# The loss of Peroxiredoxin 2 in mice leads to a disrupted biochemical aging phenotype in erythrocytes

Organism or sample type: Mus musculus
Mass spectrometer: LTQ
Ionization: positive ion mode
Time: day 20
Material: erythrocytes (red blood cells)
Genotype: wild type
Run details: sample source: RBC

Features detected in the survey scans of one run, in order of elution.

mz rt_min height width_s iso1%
242.2 5.01 2.3e4 4 -
970.8 5.01 1.4e4 3 28
711.2 5.01 1.4e4 4 -
706.4 5.01 9.2e3 3 -
512.2 5.02 2.5e4 2 40
835.9 5.02 2.4e4 4 -
517.3 5.02 2.0e4 5 -
562.3 5.02 1.5e4 2 -
792.4 5.02 7.9e3 6 -
432.2 5.02 3.9e4 2 -
436.1 5.02 1.7e4 7 -
676.3 5.02 1.2e4 6 -
117.2 5.02 8.5e3 11 -
540.3 5.02 7.8e3 3 -
501.3 5.02 7.8e3 7 -
742.3 5.02 6.8e3 4 -
247.2 5.03 4.6e4 2 -
806.8 5.03 1.2e4 2 -
461.4 5.03 1.2e4 2 -
438.3 5.03 1.1e4 3 -
506.3 5.03 9.6e3 10 -
603.1 5.03 7.0e3 4 -
435.4 5.04 5.4e4 3 -
313.2 5.04 3.1e4 15 -
424.2 5.04 1.5e4 8 -
522.5 5.04 1.1e4 5 -
714.3 5.04 1.1e4 4 -
780.1 5.04 1.0e4 2 -
467.2 5.04 9.3e3 6 -
668.5 5.04 7.5e3 3 -
326.4 5.04 3.6e4 3 -
571.4 5.04 1.0e4 5 -
605.4 5.05 5.0e4 2 58
649.5 5.05 3.3e4 2 -
691.1 5.05 2.5e4 5 -
693.6 5.05 1.6e4 4 -
371.4 5.05 1.5e4 7 -
468.1 5.05 1.1e4 5 -
138.2 5.05 1.0e4 9 -
626.6 5.05 8.0e3 7 -
